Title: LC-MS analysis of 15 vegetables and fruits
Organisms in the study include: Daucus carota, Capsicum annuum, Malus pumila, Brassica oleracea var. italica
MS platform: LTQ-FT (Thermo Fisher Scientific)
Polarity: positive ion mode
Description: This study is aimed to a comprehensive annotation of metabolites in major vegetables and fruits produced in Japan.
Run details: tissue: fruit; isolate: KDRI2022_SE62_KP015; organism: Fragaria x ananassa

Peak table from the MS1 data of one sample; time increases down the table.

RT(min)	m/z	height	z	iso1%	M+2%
72.41	359.261	1.8e4	-	-	-
72.41	267.122	1.6e4	-	-	-
72.44	409.162	8.3e4	1	23	-
72.44	418.222	7.6e4	1	29	-
72.44	432.238	7.5e4	1	30	-
72.44	795.336	3.0e4	1	51	-
72.44	285.133	1.6e4	-	-	-
72.44	471.249	1.1e4	-	-	-
72.44	613.693	8.8e3	-	-	-
72.44	291.108	4.7e3	-	-	-
72.51	385.164	8.6e3	-	-	-
72.51	313.235	4.7e3	-	-	-
72.51	257.193	4.4e3	-	-	-
72.56	295.227	3.9e3	-	-	-
72.62	266.232	5.4e4	1	11	-
72.62	271.188	4.5e4	-	-	-
72.62	294.263	1.1e4	-	-	-
72.69	327.271	3.1e4	-	-	-
72.75	341.250	3.2e4	-	-	-
72.75	503.337	1.9e4	-	-	-
72.75	287.160	9.6e3	-	-	-
73.23	750.979	8.5e4	-	-	-
73.23	670.713	8.0e4	-	-	-
73.23	253.056	4.7e4	-	-	-
73.23	253.140	3.4e4	-	-	-
73.28	611.605	7.2e4	-	-	-
73.34	674.067	4.9e4	-	-	-
73.34	253.121	4.6e4	-	-	-
73.34	253.050	2.8e4	-	-	-
73.38	611.956	4.2e4	-	-	-
73.71	262.144	5.2e4	-	-	-
73.92	426.261	2.4e4	-	-	-
74.07	1127.640	8.6e3	-	-	-
74.13	387.181	1.5e4	-	-	-
74.20	311.221	8.7e3	-	-	-
74.45	473.274	1.3e4	-	-	-
74.56	355.229	1.0e4	-	-	-
74.56	383.256	6.0e3	-	-	-
74.56	329.288	4.8e3	-	-	-
74.56	346.257	4.6e3	-	-	-
74.62	747.861	4.6e3	-	-	-
74.68	562.951	9.4e3	-	-	-
74.68	611.607	7.3e3	-	-	-
74.75	674.481	1.9e4	-	-	-
74.83	195.087	4.1e3	-	-	-
74.97	967.421	1.1e4	-	-	-
75.04	494.304	3.5e3	-	-	-
75.10	843.093	1.9e4	-	-	-
75.15	344.316	8.1e3	-	-	-
75.20	323.240	5.4e3	-	-	-
75.24	610.566	1.3e4	-	-	-
75.24	199.188	5.7e3	-	-	-
75.24	360.263	4.6e3	-	-	-
75.32	408.278	4.0e3	-	-	-
75.32	256.081	3.7e3	-	-	-
75.44	364.267	5.5e3	-	-	-
75.50	325.213	5.8e3	-	-	-
75.59	250.209	5.3e3	-	-	-
75.65	411.192	3.8e3	-	-	-
75.70	841.123	6.5e3	-	-	-
75.70	377.292	4.1e3	-	-	-
75.86	959.680	1.2e4	-	-	-
75.86	266.232	9.6e3	-	-	-
75.86	480.308	7.5e3	-	-	-
75.86	845.072	7.0e3	-	-	-
75.86	204.086	6.6e3	-	-	-
75.92	671.964	1.8e4	-	-	-
75.92	295.227	7.2e3	-	-	-
75.99	453.336	4.1e4	1	40	-
75.99	402.357	2.7e4	-	-	-
75.99	673.220	2.5e4	-	-	-
75.99	471.347	1.4e4	-	-	-
75.99	839.164	1.1e4	-	-	-
76.05	613.692	1.2e4	-	-	-
76.05	339.235	5.7e3	-	-	-
76.12	846.068	9.3e3	-	-	-
76.18	485.324	1.2e4	-	-	-
76.24	324.207	2.5e4	-	-	-
76.24	383.260	7.4e3	-	-	-
76.24	291.107	3.5e3	-	-	-
76.34	847.070	9.9e3	-	-	-
76.34	611.603	7.7e3	-	-	-
76.41	390.304	4.3e3	-	-	-
76.48	346.259	6.9e3	-	-	-
76.48	363.294	5.0e3	-	-	-
76.62	512.273	9.0e3	-	-	-
76.62	195.087	6.3e3	-	-	-
76.81	329.005	2.0e4	-	-	-
76.81	327.008	1.5e4	-	-	-
76.81	285.225	4.5e3	-	-	-
76.87	323.239	4.4e3	-	-	-
76.94	316.285	9.1e3	-	-	-
76.94	238.071	7.9e3	-	-	-
76.99	846.067	8.0e3	-	-	-
77.12	487.341	2.1e4	-	-	-
77.12	364.268	7.1e3	-	-	-
77.12	346.285	5.5e3	-	-	-
77.20	517.207	2.6e4	-	-	-
77.20	749.425	6.4e3	-	-	-
77.27	433.115	6.8e3	-	-	-
77.35	361.277	5.9e3	-	-	-
77.43	616.177	2.9e4	1	42	-
77.43	373.241	8.2e3	-	-	-
77.51	675.749	2.8e4	-	-	-
77.51	674.482	1.9e4	-	-	-
77.51	847.061	1.1e4	-	-	-
77.51	657.201	1.1e4	-	-	-
77.57	614.300	1.6e4	-	-	-
77.64	614.290	1.6e4	-	-	-
77.64	325.210	4.4e3	-	-	-
77.72	381.243	1.7e4	1	37	-
77.72	520.267	1.5e4	-	-	-
77.72	619.159	1.1e4	-	-	-
77.72	295.227	8.0e3	-	-	-
77.72	313.236	7.9e3	-	-	-
77.72	611.606	7.1e3	-	-	-
77.81	967.417	1.4e4	-	-	-
77.89	256.081	4.2e3	-	-	-
78.03	391.284	1.9e4	-	-	-
78.03	615.792	1.2e4	-	-	-
78.03	670.707	9.7e3	-	-	-
78.03	346.285	5.6e3	-	-	-
78.25	673.221	2.6e4	-	-	-
78.25	284.330	1.2e4	-	-	-
78.32	337.273	1.6e4	-	-	-
78.37	846.066	9.7e3	-	-	-
78.42	613.691	1.2e4	-	-	-
78.46	469.331	4.8e4	1	36	-
78.46	330.148	1.7e4	-	-	-
78.46	671.962	1.6e4	-	-	-
78.46	839.159	1.2e4	-	-	-
78.46	360.261	7.2e3	-	-	-
78.52	612.646	2.5e4	-	-	-
78.52	962.243	1.3e4	-	-	-
78.52	373.239	7.0e3	-	-	-
78.58	748.641	1.8e4	-	-	-
78.58	383.260	6.5e3	-	-	-
78.58	392.285	6.0e3	-	-	-
78.77	749.416	5.6e3	-	-	-
78.88	404.124	2.3e4	-	-	-
78.95	673.220	2.4e4	-	-	-
79.13	325.255	9.7e3	-	-	-
79.13	295.227	5.3e3	-	-	-
79.22	749.423	6.0e3	-	-	-
79.30	671.964	1.4e4	-	-	-
79.30	382.244	5.3e3	-	-	-
79.38	358.367	6.2e4	1	19	-
79.38	257.174	3.4e4	-	-	-
79.38	274.201	1.2e4	-	-	-
79.38	392.285	5.6e3	-	-	-
79.47	674.907	5.3e3	-	-	-
79.54	748.643	2.1e4	-	-	-
79.54	513.278	5.6e3	-	-	-
79.54	377.288	4.8e3	-	-	-
79.69	314.341	2.8e4	-	-	-
79.69	955.576	2.2e4	-	-	-
79.69	494.323	1.5e4	-	-	-
79.69	962.244	1.4e4	-	-	-
79.69	562.953	1.0e4	-	-	-
79.69	745.537	6.0e3	-	-	-
79.75	615.793	1.1e4	-	-	-
79.75	287.047	7.8e3	-	-	-
79.75	238.071	7.3e3	-	-	-
79.75	373.236	6.0e3	-	-	-
79.82	750.205	2.1e4	-	-	-
79.82	670.707	8.7e3	-	-	-
79.82	751.775	8.3e3	-	-	-
79.87	674.483	1.7e4	-	-	-
79.87	313.237	5.2e3	-	-	-
79.93	343.266	5.8e4	1	27	-
79.93	374.362	4.4e4	-	-	-
79.93	256.082	5.2e3	-	-	-
80.01	346.259	7.1e3	-	-	-
80.01	281.248	5.8e3	-	-	-
80.08	453.336	5.3e4	1	32	-
80.08	425.341	1.3e4	-	-	-
80.08	346.208	1.2e4	-	-	-
80.08	407.331	9.5e3	-	-	-
80.08	360.262	6.5e3	-	-	-
80.08	454.270	2.9e3	-	-	-
80.14	614.279	1.7e4	-	-	-
80.14	846.066	1.3e4	-	-	-
80.14	271.208	8.5e3	-	-	-
80.14	487.340	7.7e3	-	-	-
80.20	512.274	8.2e3	-	-	-
80.27	1124.117	7.3e3	-	-	-
80.33	962.242	1.2e4	-	-	-
80.33	325.212	6.1e3	-	-	-
80.33	204.086	5.7e3	-	-	-
80.38	295.226	3.7e3	-	-	-
80.42	639.563	5.8e3	-	-	-
80.52	492.308	6.3e3	-	-	-
80.52	195.088	5.5e3	-	-	-
80.52	339.234	5.3e3	-	-	-
80.58	299.240	4.1e3	-	-	-
80.63	532.347	1.6e4	-	-	-
80.63	353.268	1.2e4	-	-	-
80.63	497.308	9.6e3	-	-	-
80.63	373.239	5.9e3	-	-	-
80.63	281.248	4.7e3	-	-	-
